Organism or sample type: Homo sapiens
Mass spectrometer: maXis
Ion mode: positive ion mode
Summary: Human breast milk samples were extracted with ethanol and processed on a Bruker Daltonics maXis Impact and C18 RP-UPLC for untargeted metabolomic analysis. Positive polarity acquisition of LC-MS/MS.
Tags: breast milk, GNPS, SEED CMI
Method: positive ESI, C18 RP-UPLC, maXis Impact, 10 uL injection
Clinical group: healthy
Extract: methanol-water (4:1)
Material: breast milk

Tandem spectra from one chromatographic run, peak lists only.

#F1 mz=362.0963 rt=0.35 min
mz:91.0371 ab:91
mz:97.0270 ab:140
mz:98.0334 ab:89
mz:98.9746 ab:115
mz:109.0261 ab:102
mz:127.0364 ab:254
mz:145.0484 ab:277
mz:146.0204 ab:117
mz:152.0228 ab:108
mz:158.9943 ab:111
mz:170.9955 ab:156
mz:176.0323 ab:95
mz:177.0087 ab:108
mz:182.0340 ab:416
mz:189.0054 ab:201
mz:191.0376 ab:999
mz:200.0422 ab:193
mz:201.0053 ab:172
mz:203.0262 ab:95
mz:207.0172 ab:124
mz:213.0048 ab:130
mz:219.0169 ab:300
mz:237.0289 ab:169
mz:261.0255 ab:472
mz:263.0623 ab:117
mz:272.0646 ab:250
mz:279.0366 ab:508
mz:347.0931 ab:112

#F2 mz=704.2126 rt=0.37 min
mz:145.0486 ab:35
mz:163.0595 ab:101
mz:263.0601 ab:11
mz:272.0652 ab:19
mz:281.0702 ab:17
mz:325.1129 ab:36
mz:344.0848 ab:13
mz:353.0898 ab:42
mz:362.0956 ab:260
mz:363.0984 ab:19
mz:365.1049 ab:999
mz:366.1087 ab:59

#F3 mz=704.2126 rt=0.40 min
mz:127.0389 ab:11
mz:145.0488 ab:42
mz:163.0597 ab:105
mz:272.0659 ab:23
mz:281.0691 ab:23
mz:325.1125 ab:40
mz:343.1242 ab:14
mz:353.0911 ab:43
mz:362.0958 ab:252
mz:363.1010 ab:23
mz:365.1050 ab:999
mz:366.1085 ab:53

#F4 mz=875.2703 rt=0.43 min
mz:353.0907 ab:36
mz:362.0969 ab:999
mz:363.0975 ab:97
mz:364.0915 ab:30
mz:533.1570 ab:124
mz:533.6538 ab:46
mz:534.1561 ab:22

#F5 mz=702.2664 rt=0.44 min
mz:85.0300 ab:15
mz:91.0415 ab:13
mz:127.0378 ab:34
mz:145.0487 ab:179
mz:146.0536 ab:14
mz:163.0595 ab:440
mz:164.0636 ab:28
mz:181.0693 ab:26
mz:191.0379 ab:44
mz:254.0564 ab:11
mz:261.0264 ab:10
mz:263.0577 ab:34
mz:272.0645 ab:87
mz:281.0712 ab:85
mz:289.0917 ab:11
mz:321.0497 ab:21
mz:323.0809 ab:10
mz:325.1137 ab:183
mz:326.1159 ab:24
mz:332.0890 ab:17
mz:343.1261 ab:71
mz:344.0855 ab:28
mz:353.0924 ab:164
mz:354.0943 ab:18
mz:362.0964 ab:999
mz:363.0985 ab:59
mz:364.0998 ab:11
mz:365.1061 ab:173

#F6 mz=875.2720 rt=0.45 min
mz:272.0649 ab:15
mz:353.0920 ab:39
mz:362.0957 ab:999
mz:363.0971 ab:81
mz:364.0944 ab:14
mz:533.1559 ab:112
mz:533.6534 ab:46
mz:534.1595 ab:25

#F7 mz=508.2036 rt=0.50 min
mz:96.0656 ab:18
mz:97.0302 ab:20
mz:101.0579 ab:20
mz:103.0557 ab:26
mz:120.0807 ab:999
mz:121.0795 ab:24
mz:127.0451 ab:15
mz:131.0497 ab:52
mz:132.0537 ab:18
mz:138.0597 ab:20
mz:145.0514 ab:32
mz:149.0578 ab:33
mz:161.0276 ab:15
mz:163.0604 ab:58
mz:166.0854 ab:904
mz:167.0854 ab:48
mz:185.0437 ab:15
mz:191.0380 ab:17
mz:245.0469 ab:16
mz:261.0245 ab:27
mz:272.0671 ab:22
mz:279.0346 ab:28
mz:321.0460 ab:17
mz:342.9261 ab:16
mz:353.0929 ab:16
mz:362.0961 ab:25
mz:365.1047 ab:206
mz:386.0464 ab:16

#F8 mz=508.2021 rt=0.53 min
mz:91.0399 ab:35
mz:93.0789 ab:39
mz:103.0518 ab:38
mz:107.0501 ab:52
mz:120.0792 ab:999
mz:121.0813 ab:95
mz:127.0526 ab:33
mz:131.0498 ab:33
mz:150.9729 ab:31
mz:166.0842 ab:679
mz:167.0874 ab:59
mz:174.0338 ab:38
mz:201.0102 ab:27
mz:201.0553 ab:33
mz:217.9743 ab:30
mz:219.0163 ab:34
mz:246.0344 ab:28
mz:255.0646 ab:29
mz:261.0296 ab:63
mz:279.0388 ab:117
mz:283.0390 ab:29
mz:321.0498 ab:83
mz:344.0895 ab:32
mz:362.1007 ab:50
mz:365.1052 ab:356
mz:365.1447 ab:45
mz:392.0852 ab:37
mz:417.0318 ab:29

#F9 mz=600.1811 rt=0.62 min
mz:210.9492 ab:62
mz:258.0651 ab:269
mz:259.0754 ab:69
mz:261.0179 ab:75
mz:261.0484 ab:70
mz:262.0333 ab:89
mz:276.0822 ab:296
mz:279.0416 ab:73
mz:294.0869 ab:67
mz:296.0278 ab:85
mz:297.0016 ab:101
mz:298.0785 ab:70
mz:310.0098 ab:82
mz:311.9587 ab:75
mz:321.0484 ab:102
mz:348.0247 ab:96
mz:350.0784 ab:84
mz:366.1121 ab:114
mz:380.9837 ab:80
mz:382.0806 ab:75
mz:430.0655 ab:69
mz:432.1137 ab:130
mz:462.1432 ab:82
mz:480.1412 ab:999
mz:481.1393 ab:272
mz:504.8993 ab:73
mz:552.1345 ab:64
mz:600.1810 ab:238

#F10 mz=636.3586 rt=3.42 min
mz:110.0717 ab:694
mz:181.0969 ab:235
mz:183.1485 ab:664
mz:205.1182 ab:369
mz:208.1082 ab:696
mz:209.0925 ab:445
mz:211.1428 ab:250
mz:252.1085 ab:604
mz:294.1785 ab:611
mz:322.1766 ab:377
mz:334.1866 ab:403
mz:363.2072 ab:599
mz:363.7126 ab:253
mz:364.2318 ab:267
mz:392.2311 ab:251
mz:393.2128 ab:254
mz:415.2498 ab:268
mz:420.2324 ab:999
mz:420.7296 ab:453
mz:421.2320 ab:333
mz:448.2328 ab:523
mz:468.7570 ab:234
mz:469.2539 ab:300
mz:560.3472 ab:245
mz:588.3502 ab:463
mz:589.3493 ab:295
mz:627.3536 ab:246
mz:627.8528 ab:288

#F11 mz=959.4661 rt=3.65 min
mz:102.0543 ab:45
mz:143.1224 ab:38
mz:171.1126 ab:65
mz:183.1467 ab:123
mz:184.1495 ab:46
mz:189.1206 ab:113
mz:211.1420 ab:326
mz:212.1457 ab:46
mz:238.1542 ab:70
mz:286.1747 ab:999
mz:287.1794 ab:325
mz:310.1083 ab:54
mz:367.2162 ab:37
mz:474.3940 ab:46
mz:490.2260 ab:44
mz:656.8887 ab:39
mz:709.2462 ab:48
mz:760.4473 ab:37
mz:797.4861 ab:41
mz:826.7018 ab:50
mz:826.8841 ab:37
mz:858.3921 ab:61
mz:858.8959 ab:105
mz:859.1605 ab:49
mz:859.4088 ab:52
mz:889.4180 ab:47
mz:911.4360 ab:50
mz:932.0921 ab:43

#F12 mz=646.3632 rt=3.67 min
mz:84.0455 ab:170
mz:115.0845 ab:250
mz:129.1011 ab:293
mz:169.1327 ab:499
mz:171.1480 ab:760
mz:183.1100 ab:165
mz:197.1270 ab:255
mz:198.1235 ab:662
mz:199.1065 ab:273
mz:199.1423 ab:999
mz:211.1434 ab:176
mz:212.1454 ab:190
mz:215.1416 ab:163
mz:217.1414 ab:257
mz:226.1183 ab:549
mz:226.1558 ab:288
mz:227.1016 ab:635
mz:228.1024 ab:198
mz:261.0916 ab:282
mz:312.2304 ab:208
mz:340.1878 ab:306
mz:374.1705 ab:260
mz:409.2788 ab:234
mz:411.2255 ab:240
mz:471.2349 ab:164
mz:575.8314 ab:180
mz:600.2629 ab:230
mz:644.0120 ab:266

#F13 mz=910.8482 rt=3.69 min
mz:113.0771 ab:40
mz:120.0783 ab:99
mz:183.1495 ab:242
mz:189.1217 ab:126
mz:199.0698 ab:37
mz:211.1439 ab:152
mz:212.1397 ab:48
mz:233.1640 ab:209
mz:234.1674 ab:44
mz:258.1441 ab:45
mz:261.1561 ab:95
mz:286.1758 ab:999
mz:287.1735 ab:187
mz:332.1923 ab:66
mz:373.1830 ab:54
mz:381.7156 ab:53
mz:433.2465 ab:38
mz:440.2076 ab:52
mz:461.2242 ab:42
mz:519.2894 ab:37
mz:601.3394 ab:38
mz:622.7897 ab:39
mz:656.9283 ab:45
mz:716.8360 ab:44
mz:773.3570 ab:34
mz:808.1722 ab:54
mz:808.7625 ab:46
mz:888.1111 ab:36

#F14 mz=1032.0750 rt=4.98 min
mz:138.0520 ab:188
mz:169.1327 ab:143
mz:171.1480 ab:360
mz:183.1508 ab:310
mz:197.1287 ab:157
mz:198.1241 ab:377
mz:199.1445 ab:498
mz:211.1406 ab:205
mz:217.1344 ab:147
mz:226.1179 ab:999
mz:226.1535 ab:240
mz:227.1033 ab:159
mz:227.1234 ab:155
mz:261.0963 ab:140
mz:268.1654 ab:138
mz:310.2172 ab:149
mz:312.2304 ab:171
mz:323.1729 ab:299
mz:339.2043 ab:149
mz:354.1739 ab:169
mz:422.2437 ab:141
mz:436.2538 ab:214
mz:470.2397 ab:140
mz:471.2401 ab:140
mz:507.2187 ab:126
mz:511.2830 ab:199
mz:624.3749 ab:141
mz:697.3770 ab:137

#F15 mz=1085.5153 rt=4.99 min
mz:120.0784 ab:171
mz:129.1017 ab:154
mz:136.0750 ab:167
mz:169.0972 ab:171
mz:169.1327 ab:183
mz:181.0960 ab:197
mz:183.1478 ab:347
mz:197.1311 ab:148
mz:198.1200 ab:194
mz:211.1428 ab:545
mz:217.1339 ab:254
mz:226.1183 ab:999
mz:228.1325 ab:154
mz:233.1274 ab:261
mz:268.1671 ab:178
mz:323.1681 ab:271
mz:324.2330 ab:152
mz:327.1661 ab:254
mz:340.1630 ab:207
mz:367.2338 ab:253
mz:410.2363 ab:175
mz:436.2516 ab:165
mz:453.2428 ab:236
mz:493.2737 ab:152
mz:598.2961 ab:185
mz:624.3753 ab:151
mz:677.3986 ab:162
mz:697.3673 ab:176

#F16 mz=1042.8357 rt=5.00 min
mz:115.0861 ab:239
mz:169.1317 ab:234
mz:183.1480 ab:560
mz:197.1275 ab:164
mz:198.1235 ab:305
mz:204.0841 ab:155
mz:211.1416 ab:390
mz:212.1481 ab:130
mz:226.1189 ab:999
mz:226.1540 ab:199
mz:227.1224 ab:161
mz:245.1282 ab:133
mz:268.1629 ab:146
mz:323.1707 ab:200
mz:327.1676 ab:231
mz:340.1597 ab:131
mz:354.1763 ab:177
mz:366.1399 ab:167
mz:410.2387 ab:182
mz:436.2559 ab:351
mz:453.2445 ab:209
mz:473.2396 ab:129
mz:566.3241 ab:155
mz:578.2943 ab:177
mz:624.3725 ab:228
mz:697.3660 ab:140
mz:716.3578 ab:172
mz:873.5601 ab:127

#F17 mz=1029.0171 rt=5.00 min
mz:110.0717 ab:145
mz:169.1324 ab:282
mz:171.1486 ab:308
mz:183.1489 ab:363
mz:197.1284 ab:185
mz:198.1224 ab:221
mz:199.1419 ab:500
mz:204.0891 ab:115
mz:211.1434 ab:421
mz:226.1178 ab:999
mz:226.1541 ab:185
mz:227.1017 ab:114
mz:309.1542 ab:146
mz:310.2097 ab:129
mz:312.2269 ab:164
mz:323.1683 ab:163
mz:327.1656 ab:143
mz:354.1774 ab:139
mz:436.2515 ab:342
mz:452.2867 ab:124
mz:453.2421 ab:167
mz:470.2445 ab:142
mz:507.2216 ab:157
mz:511.2882 ab:155
mz:533.3085 ab:141
mz:598.3025 ab:124
mz:624.3740 ab:181
mz:697.3682 ab:167

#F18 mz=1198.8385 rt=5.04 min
mz:101.0721 ab:214
mz:129.1012 ab:190
mz:169.1303 ab:252
mz:183.1490 ab:437
mz:184.1524 ab:198
mz:198.1245 ab:215
mz:211.1419 ab:367
mz:217.1369 ab:219
mz:226.1167 ab:999
mz:227.1153 ab:180
mz:323.1711 ab:368
mz:327.1601 ab:157
mz:410.2350 ab:241
mz:436.2518 ab:475
mz:440.2499 ab:253
mz:452.2788 ab:165
mz:470.2393 ab:162
mz:511.2918 ab:303
mz:566.3241 ab:197
mz:578.2902 ab:167
mz:598.3092 ab:186
mz:620.8434 ab:159
mz:624.3646 ab:251
mz:662.4266 ab:173
mz:687.3764 ab:257
mz:687.8849 ab:197
mz:1059.6398 ab:213
mz:1190.4211 ab:195

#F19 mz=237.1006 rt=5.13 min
mz:79.0537 ab:23
mz:97.0274 ab:36
mz:130.9993 ab:70
mz:145.0031 ab:30
mz:149.0220 ab:27
mz:149.1018 ab:27
mz:165.0074 ab:41
mz:165.0414 ab:24
mz:167.0246 ab:30
mz:168.8531 ab:24
mz:174.1040 ab:46
mz:178.1201 ab:23
mz:181.0473 ab:26
mz:183.0650 ab:152
mz:201.0780 ab:185
mz:202.0809 ab:23
mz:217.0041 ab:42
mz:217.0791 ab:37
mz:219.0597 ab:27
mz:219.0916 ab:278
mz:220.0895 ab:38
mz:235.1951 ab:31
mz:237.1021 ab:999

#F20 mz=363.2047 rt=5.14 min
mz:171.0646 ab:10
mz:181.0349 ab:11
mz:183.0702 ab:63
mz:188.0496 ab:15
mz:199.0217 ab:10
mz:201.0780 ab:164
mz:202.0795 ab:10
mz:205.0842 ab:13
mz:213.1136 ab:13
mz:219.0889 ab:274
mz:219.2690 ab:12
mz:220.0931 ab:29
mz:224.0374 ab:12
mz:237.1000 ab:999
mz:238.1029 ab:97
mz:239.1096 ab:21
mz:242.1114 ab:11
mz:244.7876 ab:11
mz:255.1096 ab:79
mz:257.0659 ab:13
mz:257.1184 ab:10
mz:257.9344 ab:12
mz:317.0523 ab:13
mz:344.1632 ab:15
mz:345.1998 ab:17
mz:363.2039 ab:34

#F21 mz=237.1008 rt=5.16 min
mz:98.9788 ab:21
mz:105.0063 ab:36
mz:124.0813 ab:18
mz:128.9859 ab:20
mz:139.0096 ab:18
mz:149.0133 ab:39
mz:168.1106 ab:22
mz:173.0469 ab:18
mz:178.1217 ab:40
mz:183.0675 ab:94
mz:192.9509 ab:18
mz:201.0794 ab:120
mz:219.0886 ab:227
mz:219.1427 ab:22
mz:220.0888 ab:96
mz:237.1005 ab:999

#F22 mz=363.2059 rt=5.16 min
mz:133.0336 ab:18
mz:135.0422 ab:18
mz:158.9257 ab:25
mz:183.0689 ab:83
mz:184.0697 ab:24
mz:201.0829 ab:37
mz:219.0914 ab:185
mz:220.0980 ab:21
mz:229.0737 ab:22
mz:231.9313 ab:17
mz:235.0123 ab:27
mz:237.1002 ab:999
mz:238.1019 ab:97
mz:255.1082 ab:123
mz:255.8746 ab:18
mz:258.9684 ab:23
mz:287.0223 ab:25
mz:291.0122 ab:19
mz:363.2104 ab:22

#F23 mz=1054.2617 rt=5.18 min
mz:101.0710 ab:135
mz:155.1160 ab:191
mz:183.1482 ab:457
mz:197.1282 ab:317
mz:198.1239 ab:191
mz:203.1215 ab:291
mz:211.1444 ab:428
mz:226.1182 ab:999
mz:226.1534 ab:216
mz:227.1199 ab:153
mz:230.1129 ab:119
mz:280.1656 ab:153
mz:309.1548 ab:153
mz:323.1726 ab:263
mz:327.1632 ab:164
mz:354.1754 ab:190
mz:436.2550 ab:242
mz:438.3102 ab:155
mz:440.2480 ab:150
mz:453.2487 ab:137
mz:470.2416 ab:143
mz:511.2852 ab:182
mz:598.3074 ab:168
mz:624.3735 ab:195
mz:697.3646 ab:144
mz:784.9459 ab:132
mz:836.5250 ab:170
mz:862.4801 ab:162

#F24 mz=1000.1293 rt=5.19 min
mz:110.0717 ab:161
mz:115.0884 ab:171
mz:169.1306 ab:214
mz:183.1484 ab:634
mz:185.0928 ab:166
mz:198.1226 ab:366
mz:211.1434 ab:436
mz:226.1185 ab:999
mz:226.1560 ab:242
mz:268.1287 ab:383
mz:286.1391 ab:409
mz:323.1705 ab:378
mz:327.1675 ab:232
mz:339.2003 ab:178
mz:371.2277 ab:172
mz:381.2129 ab:287
mz:399.2229 ab:462
mz:436.2562 ab:252
mz:440.2503 ab:199
mz:453.2415 ab:201
mz:470.2435 ab:217
mz:507.2262 ab:252
mz:508.2240 ab:157
mz:511.2850 ab:270
mz:598.3005 ab:255
mz:624.3738 ab:278
mz:625.3783 ab:169
mz:946.5399 ab:162

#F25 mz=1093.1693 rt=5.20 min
mz:183.1484 ab:679
mz:185.0885 ab:241
mz:197.1239 ab:305
mz:198.1222 ab:420
mz:211.1419 ab:596
mz:226.1174 ab:999
mz:245.1289 ab:249
mz:257.1253 ab:207
mz:268.1287 ab:599
mz:269.1298 ab:207
mz:286.1362 ab:460
mz:323.1693 ab:288
mz:327.1644 ab:485
mz:339.2005 ab:206
mz:354.1810 ab:215
mz:363.2037 ab:271
mz:381.2162 ab:482
mz:388.1666 ab:213
mz:399.2271 ab:341
mz:422.2398 ab:215
mz:436.2579 ab:271
mz:453.2415 ab:305
mz:507.2221 ab:212
mz:511.2835 ab:210
mz:572.3248 ab:256
mz:862.4886 ab:230
mz:873.5651 ab:218
mz:905.4459 ab:260

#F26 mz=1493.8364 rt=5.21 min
mz:157.0945 ab:147
mz:183.1472 ab:266
mz:185.0942 ab:174
mz:198.1186 ab:150
mz:211.1397 ab:306
mz:226.1182 ab:999
mz:268.1307 ab:682
mz:286.1401 ab:642
mz:287.1451 ab:178
mz:298.1809 ab:147
mz:323.1711 ab:465
mz:327.1655 ab:190
mz:339.2013 ab:161
mz:381.2113 ab:359
mz:399.2230 ab:488
mz:436.2570 ab:691
mz:437.2558 ab:226
mz:471.2392 ab:162
mz:507.2265 ab:278
mz:511.2859 ab:700
mz:598.2984 ab:159
mz:606.3485 ab:165
mz:624.3741 ab:392
mz:698.3706 ab:159
mz:875.4946 ab:161
mz:946.5422 ab:206
mz:1060.6001 ab:296
mz:1293.0618 ab:349

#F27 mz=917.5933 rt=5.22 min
mz:110.0727 ab:142
mz:115.0859 ab:196
mz:129.1039 ab:136
mz:169.1323 ab:219
mz:183.1497 ab:637
mz:198.1232 ab:236
mz:211.1443 ab:406
mz:226.1188 ab:999
mz:226.1533 ab:132
mz:252.1057 ab:160
mz:268.1262 ab:162
mz:280.1664 ab:159
mz:286.1417 ab:131
mz:309.1516 ab:120
mz:323.1742 ab:246
mz:354.1775 ab:240
mz:365.2027 ab:120
mz:399.2202 ab:137
mz:436.2520 ab:219
mz:440.2503 ab:125
mz:454.2460 ab:154
mz:507.2268 ab:146
mz:511.2884 ab:148
mz:552.3131 ab:140
mz:598.2978 ab:170
mz:624.3701 ab:114
mz:697.3704 ab:153
mz:753.4423 ab:135

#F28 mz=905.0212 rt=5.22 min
mz:115.0861 ab:242
mz:129.1008 ab:153
mz:169.1302 ab:208
mz:183.1487 ab:719
mz:197.1265 ab:240
mz:211.1428 ab:665
mz:217.1332 ab:154
mz:226.1169 ab:999
mz:226.1520 ab:257
mz:227.1040 ab:188
mz:233.1325 ab:149
mz:240.0911 ab:180
mz:245.1295 ab:310
mz:261.1183 ab:230
mz:298.1833 ab:155
mz:309.1534 ab:314
mz:310.2184 ab:157
mz:323.1702 ab:384
mz:327.1635 ab:223
mz:354.1715 ab:357
mz:436.2545 ab:169
mz:453.2445 ab:151
mz:507.2178 ab:217
mz:604.3375 ab:160
mz:624.3754 ab:211
mz:663.4247 ab:150
mz:836.5205 ab:173
mz:874.5496 ab:148

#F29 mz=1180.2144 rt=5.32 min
mz:101.0714 ab:188
mz:120.0830 ab:244
mz:169.1350 ab:263
mz:183.1470 ab:396
mz:197.1264 ab:235
mz:198.1214 ab:203
mz:211.1440 ab:541
mz:226.1174 ab:999
mz:268.1673 ab:208
mz:299.2073 ab:187
mz:310.2142 ab:167
mz:318.1455 ab:236
mz:323.1668 ab:305
mz:340.1734 ab:182
mz:354.1744 ab:258
mz:367.2360 ab:302
mz:422.2387 ab:200
mz:436.2566 ab:263
mz:453.2520 ab:165
mz:470.2404 ab:218
mz:480.3159 ab:181
mz:511.3000 ab:216
mz:535.3217 ab:192
mz:624.3644 ab:232
mz:889.5246 ab:164
mz:912.4927 ab:174
mz:1143.6434 ab:168
mz:1144.6536 ab:238

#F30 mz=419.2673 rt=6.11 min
mz:211.1009 ab:157
mz:229.1111 ab:173
mz:230.1106 ab:12
mz:247.1209 ab:542
mz:248.1245 ab:57
mz:265.1322 ab:999
mz:266.1333 ab:83
mz:267.1403 ab:19
mz:283.1432 ab:112
mz:288.1457 ab:15
mz:383.2531 ab:11
mz:401.2589 ab:12
mz:419.2679 ab:24

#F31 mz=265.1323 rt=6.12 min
mz:92.0572 ab:14
mz:110.9747 ab:21
mz:123.0072 ab:14
mz:133.0606 ab:18
mz:141.0165 ab:14
mz:141.0541 ab:13
mz:146.9915 ab:13
mz:147.0392 ab:18
mz:149.0161 ab:18
mz:151.0240 ab:12
mz:175.0250 ab:13
mz:203.0625 ab:13
mz:211.0993 ab:146
mz:212.1071 ab:53
mz:229.1113 ab:253
mz:230.1156 ab:52
mz:231.1500 ab:13
mz:244.0854 ab:13
mz:247.1197 ab:613
mz:247.2836 ab:19
mz:248.1256 ab:90
mz:249.1295 ab:13
mz:265.1316 ab:999

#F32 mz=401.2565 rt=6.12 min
mz:84.9612 ab:13
mz:102.9798 ab:15
mz:111.0776 ab:13
mz:174.0540 ab:16
mz:211.0987 ab:101
mz:212.1027 ab:25
mz:222.0158 ab:12
mz:229.0750 ab:22
mz:229.1107 ab:239
mz:231.0890 ab:21
mz:247.1208 ab:502
mz:247.2038 ab:18
mz:248.1233 ab:41
mz:249.1538 ab:71
mz:250.1570 ab:22
mz:260.7323 ab:13
mz:265.0647 ab:20
mz:265.1319 ab:999
mz:265.2056 ab:16
mz:266.1338 ab:51
mz:267.1446 ab:14
mz:283.1427 ab:94
mz:284.1450 ab:15
mz:288.1066 ab:14
mz:288.1461 ab:12
mz:308.0186 ab:12
mz:377.0315 ab:14
mz:385.2826 ab:26

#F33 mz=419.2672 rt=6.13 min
mz:211.0985 ab:134
mz:212.1007 ab:12
mz:229.1105 ab:223
mz:230.1123 ab:12
mz:231.9247 ab:12
mz:247.1214 ab:568
mz:247.1718 ab:16
mz:248.1251 ab:50
mz:265.0852 ab:10
mz:265.1316 ab:999
mz:266.1344 ab:75
mz:267.1349 ab:11
mz:272.9582 ab:10
mz:283.1426 ab:90
mz:284.1440 ab:11
mz:401.2599 ab:24
mz:419.2687 ab:28

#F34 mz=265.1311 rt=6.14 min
mz:123.0106 ab:32
mz:149.0102 ab:25
mz:151.0398 ab:28
mz:165.0078 ab:22
mz:165.0502 ab:32
mz:167.0166 ab:26
mz:199.0281 ab:32
mz:211.0984 ab:221
mz:212.1025 ab:56
mz:219.0580 ab:39
mz:229.1083 ab:353
mz:247.1204 ab:756
mz:248.1212 ab:81
mz:249.1572 ab:26
mz:265.1309 ab:999

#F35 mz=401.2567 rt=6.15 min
mz:133.9709 ab:34
mz:146.9987 ab:32
mz:181.0356 ab:35
mz:192.9399 ab:33
mz:211.1015 ab:120
mz:212.1002 ab:33
mz:229.1097 ab:245
mz:231.0897 ab:56
mz:247.0833 ab:77
mz:247.1218 ab:669
mz:248.1238 ab:80
mz:249.1523 ab:124
mz:250.2644 ab:40
mz:250.8889 ab:37
mz:265.1332 ab:999
mz:266.1339 ab:92
mz:278.9350 ab:36
mz:283.1398 ab:161
mz:284.1391 ab:50
mz:309.1735 ab:40
mz:327.1888 ab:83
mz:375.0286 ab:39
mz:378.0994 ab:52

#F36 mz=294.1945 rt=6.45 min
mz:95.0882 ab:62
mz:98.9772 ab:74
mz:103.0502 ab:73
mz:110.1032 ab:28
mz:112.0262 ab:142
mz:112.9905 ab:38
mz:119.0006 ab:52
mz:131.0009 ab:222
mz:135.1154 ab:29
mz:149.0109 ab:269
mz:163.0249 ab:35
mz:167.0231 ab:271
mz:177.0460 ab:31
mz:185.0436 ab:31
mz:223.0488 ab:163
mz:239.1327 ab:223
mz:240.1374 ab:72
mz:243.1177 ab:68
mz:257.1436 ab:216
mz:257.2075 ab:38
mz:258.1515 ab:50
mz:265.1331 ab:30
mz:273.1376 ab:28
mz:275.1519 ab:999
mz:275.2246 ab:28
mz:276.1537 ab:233
mz:277.1508 ab:106
mz:284.1563 ab:30

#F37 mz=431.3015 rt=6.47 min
mz:112.0289 ab:123
mz:113.0291 ab:142
mz:131.0040 ab:215
mz:149.0103 ab:226
mz:167.0225 ab:708
mz:185.0284 ab:68
mz:203.1113 ab:261
mz:205.1082 ab:68
mz:212.1111 ab:59
mz:223.0491 ab:999
mz:239.1263 ab:101
mz:257.1435 ab:301
mz:257.2128 ab:127
mz:258.1422 ab:76
mz:258.1826 ab:61
mz:275.1527 ab:795
mz:276.1586 ab:100
mz:293.1621 ab:284
mz:294.1933 ab:283
mz:294.7291 ab:68
mz:295.6972 ab:69
mz:311.1682 ab:73
mz:331.1786 ab:569
mz:332.1790 ab:72
mz:349.1874 ab:764
mz:350.1945 ab:161
mz:351.1981 ab:67
mz:429.2498 ab:73

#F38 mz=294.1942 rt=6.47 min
mz:95.0886 ab:66
mz:109.1001 ab:84
mz:112.0293 ab:312
mz:113.9609 ab:62
mz:117.0007 ab:85
mz:131.0015 ab:398
mz:134.0870 ab:83
mz:149.0111 ab:157
mz:149.0575 ab:63
mz:153.0011 ab:95
mz:159.0634 ab:65
mz:167.0229 ab:451
mz:175.1471 ab:55
mz:185.0630 ab:90
mz:188.9566 ab:61
mz:201.1842 ab:58
mz:209.0247 ab:63
mz:217.1556 ab:76
mz:223.0489 ab:164
mz:239.1313 ab:199
mz:242.1488 ab:59
mz:254.2763 ab:62
mz:257.1414 ab:253
mz:259.1566 ab:55
mz:265.0326 ab:51
mz:275.1529 ab:999
mz:276.1527 ab:179
mz:288.9458 ab:68

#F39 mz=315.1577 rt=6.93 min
mz:97.9743 ab:35
mz:116.9721 ab:31
mz:119.0845 ab:42
mz:121.0329 ab:24
mz:130.9774 ab:25
mz:145.0081 ab:26
mz:148.9628 ab:29
mz:149.0563 ab:30
mz:165.0324 ab:25
mz:191.0348 ab:28
mz:239.1324 ab:310
mz:240.0951 ab:28
mz:240.1339 ab:44
mz:253.0866 ab:39
mz:255.1088 ab:27
mz:256.1024 ab:25
mz:257.0532 ab:26
mz:257.1428 ab:237
mz:271.0972 ab:33
mz:275.1540 ab:999
mz:275.3237 ab:29
mz:276.1571 ab:87
mz:291.1261 ab:92
mz:293.1623 ab:464
mz:309.1374 ab:49
mz:311.1374 ab:31
mz:311.1777 ab:31
mz:312.1761 ab:31

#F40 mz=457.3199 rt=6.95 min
mz:239.1313 ab:155
mz:240.1322 ab:16
mz:257.1420 ab:215
mz:258.1450 ab:22
mz:275.1523 ab:999
mz:276.1566 ab:98
mz:277.1858 ab:49
mz:278.1870 ab:16
mz:293.1635 ab:388
mz:294.1663 ab:69
mz:311.1739 ab:54

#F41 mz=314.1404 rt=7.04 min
mz:97.0663 ab:47
mz:105.0331 ab:50
mz:120.9780 ab:38
mz:125.9584 ab:36
mz:136.9538 ab:60
mz:163.1113 ab:36
mz:174.9983 ab:40
mz:179.0468 ab:63
mz:188.9594 ab:31
mz:196.0936 ab:42
mz:203.0751 ab:39
mz:204.0531 ab:44
mz:204.9272 ab:38
mz:205.0638 ab:38
mz:214.0782 ab:32
mz:227.1320 ab:52
mz:235.0643 ab:37
mz:236.0448 ab:36
mz:239.1321 ab:173
mz:239.1733 ab:31
mz:257.1427 ab:171
mz:269.0845 ab:51
mz:275.1525 ab:999
mz:277.1808 ab:56
mz:293.1608 ab:232
mz:294.1642 ab:31
mz:309.1419 ab:53
mz:311.1757 ab:71

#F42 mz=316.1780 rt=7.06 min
mz:98.9884 ab:41
mz:116.9956 ab:30
mz:122.1034 ab:33
mz:131.0837 ab:35
mz:147.0665 ab:31
mz:149.0577 ab:110
mz:150.0621 ab:31
mz:151.1084 ab:31
mz:170.9713 ab:32
mz:197.0784 ab:34
mz:238.1716 ab:30
mz:239.1317 ab:173
mz:240.1342 ab:33
mz:257.1403 ab:251
mz:262.0704 ab:33
mz:271.0977 ab:41
mz:273.1080 ab:60
mz:275.1517 ab:999
mz:276.1559 ab:151
mz:277.1714 ab:50
mz:277.2030 ab:47
mz:291.1353 ab:38
mz:293.1609 ab:360
mz:294.1689 ab:66
mz:298.1653 ab:39
mz:301.1399 ab:31
mz:311.1743 ab:50
mz:312.1824 ab:34

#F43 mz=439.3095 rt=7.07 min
mz:121.9313 ab:47
mz:179.1180 ab:84
mz:183.0417 ab:49
mz:188.9445 ab:46
mz:189.0289 ab:50
mz:239.1305 ab:240
mz:245.0381 ab:58
mz:257.1404 ab:427
mz:274.9545 ab:49
mz:275.1173 ab:50
mz:275.1515 ab:999
mz:276.1072 ab:53
mz:276.1540 ab:130
mz:276.9967 ab:49
mz:279.1536 ab:45
mz:293.1635 ab:465
mz:311.1215 ab:45
mz:311.1637 ab:56
mz:352.9667 ab:49
mz:358.8098 ab:50
mz:360.1254 ab:57
mz:372.2010 ab:57
mz:394.0695 ab:52
mz:402.2160 ab:57
mz:413.0963 ab:57
mz:416.2292 ab:60

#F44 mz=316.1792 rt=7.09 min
mz:105.0351 ab:64
mz:116.9844 ab:44
mz:125.0565 ab:46
mz:147.1189 ab:53
mz:148.0828 ab:36
mz:149.0576 ab:105
mz:165.0477 ab:80
mz:188.9078 ab:43
mz:192.9547 ab:55
mz:213.1635 ab:41
mz:215.1018 ab:42
mz:217.0757 ab:36
mz:218.9380 ab:47
mz:239.1272 ab:126
mz:241.1351 ab:47
mz:257.1429 ab:158
mz:259.1544 ab:40
mz:261.1412 ab:41
mz:271.0432 ab:38
mz:273.1356 ab:48
mz:275.1516 ab:999
mz:276.1292 ab:48
mz:276.1559 ab:169
mz:277.1501 ab:55
mz:277.1945 ab:39
mz:293.1617 ab:309
mz:293.2047 ab:63
mz:294.1708 ab:92

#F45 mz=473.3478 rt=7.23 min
mz:95.0884 ab:57
mz:112.0277 ab:237
mz:131.0010 ab:432
mz:137.1295 ab:59
mz:149.0112 ab:322
mz:167.0229 ab:269
mz:205.0373 ab:64
mz:211.2064 ab:104
mz:217.1266 ab:559
mz:223.0482 ab:991
mz:224.0524 ab:149
mz:267.1631 ab:403
mz:268.1664 ab:87
mz:285.1717 ab:198
mz:285.2435 ab:155
mz:286.1760 ab:69
mz:286.2484 ab:78
mz:303.1840 ab:999
mz:304.1862 ab:202
mz:321.1942 ab:195
mz:322.2224 ab:622
mz:322.7270 ab:147
mz:323.2300 ab:69
mz:359.2114 ab:780
mz:360.2104 ab:175
mz:377.2196 ab:569
mz:378.2226 ab:98
mz:379.2231 ab:51

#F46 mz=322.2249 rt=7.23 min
mz:81.0696 ab:42
mz:82.0696 ab:39
mz:98.9773 ab:44
mz:109.1042 ab:75
mz:112.0345 ab:39
mz:114.0221 ab:46
mz:119.0057 ab:36
mz:131.0004 ab:193
mz:132.0074 ab:50
mz:135.1154 ab:38
mz:149.0098 ab:334
mz:153.0067 ab:41
mz:164.9853 ab:37
mz:167.0202 ab:334
mz:185.0323 ab:102
mz:211.2045 ab:90
mz:223.0448 ab:115
mz:229.0524 ab:36
mz:267.1606 ab:216
mz:268.1679 ab:62
mz:283.1559 ab:37
mz:285.1727 ab:219
mz:285.2363 ab:57
mz:286.2441 ab:43
mz:303.1837 ab:999
mz:304.1878 ab:134
mz:305.1824 ab:50
mz:307.1908 ab:42

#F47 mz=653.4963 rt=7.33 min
mz:135.1177 ab:17
mz:141.1035 ab:15
mz:194.1186 ab:32
mz:217.1261 ab:29
mz:254.1206 ab:15
mz:298.6788 ab:21
mz:321.2187 ab:17
mz:325.1699 ab:21
mz:325.2344 ab:999
mz:325.3314 ab:18
mz:326.2364 ab:157
mz:327.2335 ab:19
mz:329.2016 ab:43
mz:335.2001 ab:15
mz:335.2339 ab:23
mz:335.7342 ab:15
mz:349.2768 ab:21
mz:351.2500 ab:782
mz:352.2532 ab:112
mz:352.3791 ab:15
mz:353.2542 ab:27
mz:355.1823 ab:20
mz:359.2008 ab:19
mz:367.2132 ab:39
mz:372.0977 ab:16
mz:403.8170 ab:17
mz:433.1511 ab:17
mz:622.0319 ab:22

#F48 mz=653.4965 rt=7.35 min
mz:166.9843 ab:26
mz:194.1148 ab:24
mz:217.1234 ab:25
mz:305.2568 ab:23
mz:311.1483 ab:30
mz:312.8714 ab:30
mz:317.1766 ab:39
mz:323.2558 ab:36
mz:325.2349 ab:999
mz:326.2354 ab:107
mz:335.1856 ab:24
mz:335.7238 ab:37
mz:336.1884 ab:28
mz:348.0241 ab:25
mz:349.2330 ab:34
mz:350.1770 ab:24
mz:351.2492 ab:651
mz:352.2591 ab:79
mz:353.2484 ab:28
mz:354.2097 ab:23
mz:367.2112 ab:30
mz:379.1966 ab:24
mz:413.0382 ab:27
mz:414.9689 ab:26
mz:425.1542 ab:31
mz:431.1444 ab:28
mz:519.1922 ab:38
mz:566.0341 ab:29

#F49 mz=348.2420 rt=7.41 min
mz:81.0690 ab:83
mz:91.0527 ab:65
mz:95.0885 ab:97
mz:109.0998 ab:91
mz:110.1012 ab:118
mz:112.0273 ab:186
mz:116.0331 ab:77
mz:121.1020 ab:74
mz:122.1006 ab:92
mz:131.0024 ab:238
mz:149.0124 ab:180
mz:149.1309 ab:129
mz:167.0221 ab:171
mz:183.0697 ab:66
mz:220.2260 ab:75
mz:223.0470 ab:142
mz:237.2184 ab:148
mz:292.1201 ab:65
mz:293.1801 ab:439
mz:294.1831 ab:96
mz:295.1758 ab:68
mz:311.1871 ab:999
mz:311.2555 ab:131
mz:312.1895 ab:80
mz:322.2617 ab:83
mz:329.1975 ab:644
mz:330.2040 ab:109
mz:333.1977 ab:81

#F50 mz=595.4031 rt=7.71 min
mz:301.2049 ab:27
mz:317.1780 ab:800
mz:318.1812 ab:145
mz:319.1870 ab:30
mz:335.1891 ab:999
mz:336.1931 ab:174
mz:337.1855 ab:23
mz:337.2191 ab:12
mz:358.2106 ab:10

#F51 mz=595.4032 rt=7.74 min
mz:175.1392 ab:10
mz:194.1007 ab:11
mz:301.2148 ab:15
mz:317.1782 ab:751
mz:317.2943 ab:13
mz:318.1849 ab:144
mz:319.1870 ab:23
mz:319.2064 ab:25
mz:335.1896 ab:999
mz:336.1928 ab:193
mz:337.1943 ab:24
mz:353.2008 ab:19
mz:357.2208 ab:10
mz:444.2466 ab:11
mz:595.3976 ab:12
